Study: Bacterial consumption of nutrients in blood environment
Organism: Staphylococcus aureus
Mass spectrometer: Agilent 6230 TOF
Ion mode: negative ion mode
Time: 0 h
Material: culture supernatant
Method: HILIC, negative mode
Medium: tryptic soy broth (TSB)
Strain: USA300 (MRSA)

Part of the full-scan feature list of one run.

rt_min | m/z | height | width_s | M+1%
1.58 | 554.282 | 1.5e5 | 4 | -
1.58 | 584.256 | 1.4e5 | 3 | -
1.58 | 427.181 | 7.4e4 | 7 | -
1.58 | 374.154 | 6.7e4 | 6 | 22
1.58 | 377.155 | 6.7e4 | 9 | -
1.59 | 325.080 | 1.5e6 | 4 | 13
1.59 | 263.079 | 1.4e6 | 5 | 14
1.59 | 341.048 | 1.3e6 | 5 | 15
1.59 | 135.029 | 5.0e5 | 7 | -
1.59 | 149.044 | 2.0e5 | 9 | 7
1.59 | 468.140 | 1.4e5 | 9 | -
1.59 | 146.044 | 1.2e5 | 6 | -
1.59 | 440.118 | 1.2e5 | 5 | -
1.59 | 540.266 | 9.9e4 | 4 | -
1.59 | 362.147 | 8.8e4 | 6 | -
1.59 | 424.147 | 8.2e4 | 4 | -
1.59 | 180.981 | 8.1e4 | 10 | -
1.59 | 365.103 | 7.6e4 | 4 | -
1.59 | 213.007 | 7.2e4 | 10 | -
1.59 | 197.012 | 6.8e4 | 12 | -
1.61 | 237.984 | 7.0e5 | 16 | 15
1.61 | 597.180 | 3.6e5 | 5 | 28
1.61 | 135.970 | 3.4e5 | 15 | -
1.61 | 155.010 | 3.3e5 | 7 | 5
1.61 | 525.161 | 2.6e5 | 5 | 24
1.61 | 454.122 | 1.8e5 | 7 | -
1.61 | 348.132 | 1.6e5 | 6 | -
1.61 | 423.058 | 1.1e5 | 5 | -
1.61 | 522.192 | 7.9e4 | 6 | 29
1.61 | 463.161 | 7.5e4 | 5 | 35
1.61 | 244.022 | 6.6e4 | 6 | -
1.61 | 353.055 | 6.4e4 | 10 | -
1.61 | 350.129 | 6.4e4 | 6 | -
1.63 | 307.006 | 8.6e5 | 8 | 8
1.63 | 426.101 | 3.7e5 | 5 | -
1.63 | 322.974 | 3.5e5 | 7 | 9
1.63 | 410.132 | 1.8e5 | 6 | 21
1.63 | 541.150 | 1.2e5 | 4 | -
1.63 | 247.023 | 9.9e4 | 6 | -
1.63 | 135.893 | 7.7e4 | 18 | -
1.63 | 428.094 | 6.1e4 | 6 | -
1.64 | 210.913 | 3.1e5 | 6 | -
1.64 | 78.959 | 7.9e4 | 13 | -
1.66 | 194.945 | 7.7e5 | 7 | -
1.66 | 132.945 | 7.2e5 | 11 | -
1.66 | 292.922 | 6.0e5 | 6 | -
1.66 | 61.988 | 3.6e5 | 14 | -
1.66 | 134.939 | 3.0e5 | 10 | -
1.66 | 210.956 | 9.9e4 | 10 | -
1.66 | 412.086 | 8.6e4 | 7 | 24
1.66 | 412.881 | 6.2e4 | 6 | -
1.68 | 557.132 | 3.3e5 | 7 | 24
1.68 | 357.008 | 2.3e5 | 7 | -
1.68 | 453.031 | 1.5e5 | 6 | 15
1.68 | 279.037 | 1.2e5 | 7 | 12
1.68 | 439.016 | 1.2e5 | 6 | -
1.68 | 396.115 | 7.3e4 | 10 | -
1.68 | 261.064 | 7.1e4 | 11 | -
1.69 | 355.054 | 7.6e5 | 7 | 14
1.69 | 341.039 | 5.9e5 | 6 | 11
1.69 | 371.023 | 1.4e5 | 7 | 15
1.69 | 453.095 | 9.1e4 | 8 | -
1.69 | 440.140 | 6.9e4 | 4 | -
1.69 | 459.155 | 6.0e4 | 10 | -
1.71 | 134.891 | 7.6e5 | 13 | -
1.71 | 136.888 | 2.7e5 | 13 | -
1.71 | 484.097 | 8.1e4 | 7 | -
1.71 | 686.174 | 8.0e4 | 8 | 31
1.71 | 467.115 | 6.3e4 | 8 | -
1.73 | 501.147 | 2.8e5 | 6 | 24
1.73 | 487.131 | 1.7e5 | 6 | 23
1.73 | 313.018 | 1.7e5 | 4 | -
1.73 | 515.162 | 1.1e5 | 6 | 27
1.73 | 477.210 | 7.5e4 | 6 | -
1.74 | 257.077 | 1.0e6 | 8 | 12
1.74 | 378.143 | 1.6e5 | 7 | -
1.74 | 463.194 | 6.8e4 | 8 | 41
1.74 | 586.235 | 6.5e4 | 6 | 29
1.76 | 243.061 | 1.3e6 | 8 | 11
1.76 | 165.039 | 2.4e5 | 8 | 7
1.76 | 588.198 | 1.1e5 | 8 | 28
1.76 | 291.097 | 1.1e5 | 4 | -
1.76 | 267.073 | 9.5e4 | 5 | 14
1.76 | 345.101 | 8.5e4 | 6 | -
1.76 | 572.220 | 8.1e4 | 6 | 28
1.76 | 231.097 | 5.8e4 | 7 | -
1.78 | 80.974 | 6.7e6 | 17 | 1
1.78 | 334.116 | 3.2e5 | 7 | 20
1.78 | 195.809 | 1.4e5 | 7 | -
1.78 | 199.803 | 8.7e4 | 7 | -
1.78 | 498.220 | 7.5e4 | 4 | -
1.78 | 386.118 | 6.2e4 | 6 | -
1.79 | 235.048 | 2.1e6 | 5 | 11
1.79 | 134.865 | 1.9e6 | 7 | -
1.79 | 179.055 | 1.7e6 | 7 | 8
1.79 | 132.867 | 1.7e6 | 8 | -
1.79 | 199.071 | 1.1e6 | 6 | 10
1.79 | 955.972 | 9.5e5 | 27 | 21
1.79 | 170.832 | 9.4e5 | 4 | -
1.79 | 364.127 | 9.0e5 | 6 | 23
1.79 | 399.151 | 7.9e5 | 5 | 21
1.79 | 379.135 | 7.0e5 | 5 | 21
1.79 | 136.862 | 6.9e5 | 6 | -
1.79 | 168.835 | 6.1e5 | 4 | -
1.79 | 215.032 | 3.0e5 | 6 | 8
1.79 | 359.118 | 2.8e5 | 6 | 16
1.79 | 197.806 | 1.6e5 | 7 | -
1.79 | 169.832 | 1.3e5 | 10 | -
1.79 | 528.229 | 1.1e5 | 5 | 30
1.79 | 92.927 | 1.1e5 | 6 | -
1.79 | 171.830 | 1.1e5 | 6 | -
1.79 | 328.149 | 1.1e5 | 7 | -
1.79 | 320.100 | 1.1e5 | 5 | -
1.79 | 138.859 | 8.8e4 | 7 | -
1.79 | 167.835 | 8.7e4 | 9 | -
1.79 | 253.058 | 8.1e4 | 5 | -
1.79 | 94.924 | 7.2e4 | 7 | -
1.81 | 279.147 | 2.5e5 | 3 | -
1.81 | 281.144 | 8.6e4 | 3 | -
1.81 | 195.049 | 6.7e4 | 3 | -
1.81 | 265.059 | 5.9e4 | 4 | -
1.83 | 225.006 | 6.1e5 | 4 | 10
1.83 | 611.043 | 3.6e5 | 3 | -
1.83 | 305.018 | 3.4e5 | 3 | -
1.83 | 257.031 | 2.3e5 | 4 | -
1.83 | 813.255 | 1.4e5 | 4 | 36
1.83 | 549.087 | 1.2e5 | 3 | -
1.83 | 554.165 | 8.8e4 | 3 | -
1.83 | 563.101 | 8.4e4 | 4 | -
1.83 | 405.070 | 7.9e4 | 3 | -
1.84 | 402.994 | 9.0e5 | 4 | -
1.84 | 297.049 | 4.7e5 | 6 | -
1.84 | 500.971 | 1.8e5 | 3 | -
1.84 | 341.038 | 1.7e5 | 5 | 11
1.84 | 634.175 | 1.6e5 | 3 | -
1.84 | 900.287 | 6.1e4 | 4 | 42
1.86 | 277.032 | 6.6e5 | 11 | 8
1.86 | 395.025 | 3.0e5 | 5 | -
1.86 | 439.016 | 6.3e4 | 3 | -
1.86 | 484.097 | 5.8e4 | 5 | -
1.86 | 263.016 | 5.8e4 | 9 | -
1.88 | 426.125 | 3.1e5 | 5 | 19
1.88 | 144.922 | 3.0e5 | 11 | 13
1.88 | 872.307 | 2.5e5 | 8 | 44
1.88 | 524.102 | 1.5e5 | 7 | -
1.88 | 774.330 | 1.1e5 | 12 | 43
1.88 | 375.009 | 8.6e4 | 9 | 10
1.91 | 112.936 | 3.2e5 | 13 | -
1.93 | 307.006 | 2.5e5 | 11 | -
1.93 | 229.081 | 1.1e5 | 9 | 13
1.94 | 327.059 | 6.4e5 | 9 | 12
1.94 | 425.036 | 5.2e5 | 9 | -
1.94 | 196.894 | 8.5e4 | 12 | -
1.94 | 412.104 | 8.2e4 | 9 | -
1.96 | 293.021 | 4.4e5 | 7 | -
1.96 | 453.197 | 1.6e5 | 9 | 23
1.96 | 700.171 | 8.8e4 | 15 | 32
1.96 | 215.033 | 6.9e4 | 4 | -
1.96 | 456.101 | 5.7e4 | 9 | -
1.98 | 551.176 | 1.6e6 | 11 | 26
1.98 | 907.403 | 6.3e4 | 8 | 47
1.99 | 649.152 | 2.7e5 | 12 | 24
1.99 | 769.110 | 1.3e5 | 12 | 26
2.01 | 210.913 | 1.6e5 | 19 | -
2.03 | 215.063 | 7.0e4 | 13 | -
2.04 | 313.043 | 4.0e5 | 14 | 11
2.04 | 867.087 | 7.8e4 | 14 | 25
2.06 | 411.020 | 6.0e5 | 13 | 10
2.09 | 508.997 | 7.2e4 | 13 | -
2.21 | 421.004 | 1.3e5 | 36 | 12
2.23 | 510.858 | 1.9e5 | 35 | 1
2.23 | 512.823 | 9.7e4 | 25 | 7
2.26 | 452.105 | 9.8e4 | 13 | -
2.26 | 610.799 | 8.2e4 | 23 | 8
2.28 | 96.969 | 1.1e6 | 81 | 0
2.28 | 592.237 | 1.4e5 | 10 | 28
2.28 | 690.214 | 1.0e5 | 10 | 31
2.29 | 91.003 | 4.0e5 | 36 | 3
2.36 | 591.146 | 1.4e5 | 11 | 23
2.38 | 493.169 | 2.1e5 | 11 | 24
2.43 | 292.922 | 9.4e6 | 41 | 1
2.43 | 390.899 | 1.2e6 | 34 | 1
2.43 | 488.876 | 1.4e5 | 29 | -
2.44 | 819.424 | 6.5e4 | 15 | 44
2.46 | 917.401 | 6.0e4 | 16 | 50
2.51 | 412.881 | 2.6e5 | 41 | -
2.53 | 753.234 | 2.1e5 | 19 | 32
2.53 | 728.793 | 7.9e4 | 26 | 5
2.53 | 505.143 | 7.8e4 | 11 | 21
2.58 | 194.945 | 5.9e6 | 42 | 0
2.58 | 277.032 | 3.3e6 | 13 | 7
2.58 | 225.060 | 2.7e5 | 16 | 8
2.58 | 78.959 | 2.6e5 | 45 | -
2.58 | 176.934 | 1.5e5 | 43 | -
2.58 | 630.816 | 1.2e5 | 18 | -
2.58 | 414.091 | 9.7e4 | 14 | 19
2.58 | 314.904 | 8.1e4 | 19 | -
2.58 | 396.991 | 7.8e4 | 14 | 8
2.58 | 532.840 | 7.1e4 | 16 | -
2.58 | 375.009 | 5.8e4 | 11 | -
2.63 | 340.054 | 2.2e5 | 12 | 14
2.63 | 438.031 | 1.6e5 | 15 | -
2.63 | 638.207 | 1.0e5 | 11 | 33
2.66 | 215.031 | 7.6e5 | 11 | 8
2.66 | 614.206 | 2.1e5 | 11 | 27
2.66 | 685.244 | 9.9e4 | 10 | 33
2.68 | 483.112 | 1.7e5 | 22 | -
2.68 | 400.075 | 7.1e4 | 17 | 16
2.69 | 354.069 | 6.7e5 | 18 | 14
2.69 | 452.047 | 4.8e5 | 13 | 14
2.69 | 307.007 | 8.7e4 | 11 | 8
2.69 | 209.029 | 6.7e4 | 41 | 9
2.71 | 196.893 | 1.3e5 | 17 | -
2.76 | 132.934 | 2.9e5 | 47 | -
2.76 | 693.249 | 1.6e5 | 16 | 34
2.78 | 134.939 | 8.8e4 | 24 | -
2.79 | 142.974 | 5.4e5 | 48 | 2
2.79 | 425.108 | 8.9e4 | 15 | -
2.83 | 112.936 | 3.8e5 | 38 | -
2.83 | 134.864 | 1.1e5 | 16 | -
2.83 | 132.867 | 1.0e5 | 34 | -
2.83 | 210.961 | 9.6e4 | 45 | -
2.84 | 237.983 | 6.9e5 | 107 | 10
2.84 | 191.018 | 4.7e5 | 49 | 8
2.84 | 256.092 | 1.3e5 | 21 | 13
2.84 | 595.272 | 5.8e4 | 13 | 36
2.86 | 135.970 | 3.9e5 | 51 | 4
2.86 | 292.069 | 1.4e5 | 13 | -
2.86 | 982.990 | 7.4e4 | 127 | 24
2.94 | 144.922 | 4.9e5 | 83 | -
2.99 | 80.974 | 2.9e6 | 44 | 1
2.99 | 217.042 | 2.1e5 | 12 | 9
2.99 | 569.257 | 8.1e4 | 17 | 32
2.99 | 667.233 | 7.0e4 | 17 | 32
2.99 | 145.922 | 6.6e4 | 82 | -
3.04 | 82.972 | 9.2e5 | 44 | -
3.06 | 442.016 | 1.2e5 | 18 | 15
3.09 | 344.040 | 1.3e5 | 20 | -
3.19 | 136.890 | 1.8e5 | 39 | -
3.19 | 239.981 | 7.3e4 | 105 | -
3.19 | 411.106 | 6.9e4 | 13 | -
3.24 | 134.893 | 5.3e5 | 39 | 11
3.24 | 61.988 | 4.2e5 | 117 | -
3.24 | 363.106 | 1.6e5 | 17 | 19
3.29 | 217.030 | 1.7e5 | 15 | 8
3.29 | 265.131 | 1.4e5 | 19 | 14
3.29 | 242.050 | 6.1e4 | 18 | 18
3.29 | 250.058 | 6.1e4 | 12 | -
3.34 | 601.214 | 6.8e4 | 21 | 31
3.41 | 537.061 | 6.4e4 | 20 | 16
3.44 | 440.088 | 5.8e4 | 22 | -
3.51 | 439.085 | 4.2e5 | 21 | -
3.51 | 781.200 | 1.3e5 | 15 | 29
3.51 | 478.086 | 9.4e4 | 19 | -
3.51 | 634.255 | 6.1e4 | 18 | 38
3.54 | 683.224 | 2.0e5 | 13 | 28
3.54 | 751.212 | 6.3e4 | 13 | 31
3.56 | 377.085 | 2.8e6 | 23 | 14
3.56 | 719.201 | 5.4e5 | 16 | 28
3.56 | 387.113 | 5.3e5 | 19 | 16
3.56 | 455.100 | 2.3e5 | 22 | 17
3.56 | 580.101 | 6.2e4 | 19 | 25
3.66 | 404.104 | 2.6e5 | 25 | 16
3.71 | 328.116 | 1.0e5 | 12 | -
3.76 | 381.095 | 6.5e4 | 25 | -
3.78 | 399.153 | 6.5e4 | 9 | -
3.86 | 523.251 | 1.0e6 | 21 | 27
3.88 | 332.058 | 1.1e5 | 12 | 18
3.93 | 545.281 | 2.2e5 | 11 | 30
3.93 | 417.111 | 6.4e4 | 10 | -
3.99 | 480.151 | 5.8e4 | 29 | 31
4.01 | 539.138 | 5.8e4 | 15 | 24
4.03 | 385.138 | 1.5e5 | 11 | -
4.03 | 349.160 | 8.8e4 | 11 | -
4.03 | 387.131 | 6.3e4 | 13 | -
4.11 | 215.032 | 1.2e6 | 30 | 9
4.11 | 277.070 | 3.7e5 | 11 | 12
4.11 | 304.089 | 9.7e4 | 12 | -
4.11 | 225.060 | 6.6e4 | 22 | -
4.13 | 265.131 | 5.9e5 | 36 | 15
4.13 | 242.050 | 1.7e5 | 31 | 10
4.13 | 410.184 | 9.6e4 | 33 | 24
4.13 | 372.210 | 7.6e4 | 49 | -
4.16 | 461.216 | 2.4e5 | 20 | 26
4.16 | 364.197 | 1.6e5 | 38 | 21
4.16 | 425.240 | 1.1e5 | 20 | 26
4.18 | 389.122 | 6.1e4 | 37 | -
4.19 | 339.096 | 2.6e5 | 11 | 18
4.19 | 197.998 | 1.1e5 | 12 | 9
4.21 | 525.248 | 5.5e5 | 38 | 30
4.21 | 229.154 | 1.9e5 | 38 | 14
4.21 | 293.048 | 1.7e5 | 52 | -
4.21 | 295.105 | 1.6e5 | 44 | -
4.21 | 343.147 | 1.2e5 | 33 | -
4.21 | 162.021 | 6.6e4 | 11 | -
4.21 | 489.269 | 5.8e4 | 35 | 31
4.23 | 350.183 | 1.8e5 | 44 | -
4.23 | 293.111 | 1.1e5 | 56 | 19
4.23 | 435.234 | 6.0e4 | 66 | -
4.28 | 323.105 | 9.4e4 | 11 | -
4.34 | 439.085 | 6.6e4 | 15 | -
4.34 | 445.072 | 6.1e4 | 14 | 18
4.34 | 603.262 | 5.8e4 | 33 | -
4.36 | 377.084 | 3.1e6 | 16 | 14
4.36 | 404.104 | 5.4e5 | 16 | 15
4.36 | 719.201 | 4.8e5 | 10 | 28
4.38 | 455.101 | 5.5e5 | 14 | 16
4.38 | 387.114 | 5.1e5 | 13 | 16
4.38 | 579.207 | 6.2e4 | 18 | 29
4.43 | 601.245 | 1.9e5 | 15 | 28
4.44 | 487.303 | 6.1e4 | 10 | -
4.48 | 251.115 | 1.6e5 | 37 | 14
4.48 | 215.138 | 8.3e4 | 29 | 14
4.48 | 271.084 | 6.5e4 | 35 | 18
4.49 | 553.234 | 1.1e5 | 33 | 38
4.51 | 453.194 | 9.3e4 | 41 | -
4.53 | 391.100 | 1.1e6 | 11 | 15
4.53 | 469.116 | 2.5e5 | 10 | 18
4.53 | 418.120 | 1.4e5 | 10 | 17
4.53 | 356.135 | 1.4e5 | 42 | 23
4.54 | 401.132 | 1.4e5 | 12 | -
4.54 | 615.261 | 7.2e4 | 12 | 32
4.63 | 302.065 | 4.5e6 | 10 | 13
4.63 | 380.082 | 1.8e6 | 10 | 16
4.63 | 329.085 | 6.3e5 | 11 | 14
4.63 | 312.093 | 2.7e5 | 9 | 15
4.64 | 468.220 | 6.4e4 | 10 | -
4.72 | 91.003 | 4.8e6 | 82 | 3
4.72 | 681.176 | 7.4e4 | 12 | 31
4.74 | 364.098 | 8.7e4 | 15 | -
4.74 | 364.170 | 8.7e4 | 19 | -
4.74 | 337.170 | 6.3e4 | 24 | -
4.76 | 362.100 | 2.3e5 | 15 | -
4.77 | 373.121 | 1.5e5 | 32 | -
4.82 | 407.175 | 7.7e4 | 5 | -
4.84 | 259.128 | 3.9e6 | 24 | 13
4.84 | 326.126 | 1.4e5 | 23 | -
4.84 | 313.129 | 1.0e5 | 4 | -
4.86 | 425.272 | 4.9e5 | 7 | 25
4.86 | 336.168 | 4.2e5 | 31 | -
4.86 | 340.222 | 2.0e5 | 7 | 20
4.86 | 164.070 | 1.5e5 | 5 | 10
4.86 | 338.165 | 1.5e5 | 30 | -
4.86 | 300.190 | 1.4e5 | 7 | -
4.86 | 414.182 | 9.0e4 | 37 | -
4.86 | 627.405 | 7.1e4 | 14 | 38
4.86 | 712.456 | 6.9e4 | 13 | 42
4.86 | 328.184 | 6.8e4 | 5 | -
4.86 | 457.263 | 5.8e4 | 15 | -
4.86 | 582.273 | 5.8e4 | 20 | 36
4.87 | 322.153 | 3.0e6 | 11 | 16
4.87 | 286.176 | 1.0e6 | 7 | 16
4.87 | 201.123 | 5.0e5 | 8 | -
4.87 | 400.168 | 4.5e5 | 18 | 22
4.87 | 237.099 | 4.3e5 | 25 | 12
4.87 | 376.198 | 2.9e5 | 16 | 21
4.87 | 422.178 | 2.8e5 | 6 | -
4.87 | 378.209 | 2.5e5 | 5 | -
4.87 | 461.244 | 1.9e5 | 14 | 27
4.87 | 349.171 | 1.8e5 | 20 | -
4.87 | 279.146 | 1.8e5 | 6 | -
4.87 | 448.228 | 1.7e5 | 6 | 32
4.87 | 243.169 | 1.6e5 | 6 | 16
4.87 | 315.116 | 1.6e5 | 24 | -
4.87 | 573.359 | 1.5e5 | 16 | 38
4.87 | 380.199 | 1.5e5 | 5 | -
4.87 | 445.221 | 1.4e5 | 16 | 25
4.87 | 409.241 | 1.1e5 | 13 | 29
4.87 | 485.259 | 1.1e5 | 9 | 31
4.87 | 488.301 | 1.0e5 | 13 | -
4.87 | 394.165 | 1.0e5 | 25 | 28
4.87 | 269.108 | 9.6e4 | 24 | -
4.87 | 357.160 | 8.7e4 | 6 | -
4.87 | 454.214 | 8.6e4 | 20 | -
4.87 | 345.125 | 8.1e4 | 24 | -
4.87 | 200.047 | 7.2e4 | 5 | -
4.87 | 423.189 | 6.9e4 | 6 | -
4.87 | 263.996 | 6.3e4 | 6 | 25
4.87 | 202.123 | 6.3e4 | 8 | -
4.87 | 342.237 | 6.0e4 | 7 | 22
4.89 | 539.265 | 1.4e5 | 10 | 32
4.91 | 268.102 | 7.3e4 | 6 | -
4.94 | 471.279 | 9.8e4 | 4 | -
4.94 | 299.111 | 8.8e4 | 6 | -
4.94 | 406.194 | 7.8e4 | 5 | -
4.94 | 552.283 | 6.7e4 | 15 | -
4.94 | 579.320 | 5.8e4 | 14 | -
4.96 | 545.282 | 1.5e5 | 5 | -
4.96 | 429.237 | 1.5e5 | 8 | -
4.96 | 261.130 | 1.4e5 | 13 | -
4.96 | 297.104 | 1.1e5 | 9 | -
4.96 | 546.308 | 1.1e5 | 20 | 29
4.96 | 396.167 | 7.0e4 | 7 | 32
4.97 | 265.130 | 1.1e6 | 5 | -
4.97 | 229.154 | 1.1e6 | 5 | 13
4.97 | 525.247 | 5.1e5 | 5 | 29
4.97 | 267.123 | 4.7e5 | 4 | -
4.97 | 343.147 | 3.5e5 | 6 | -
4.97 | 459.316 | 3.1e5 | 3 | 26
4.97 | 344.183 | 2.6e5 | 20 | -
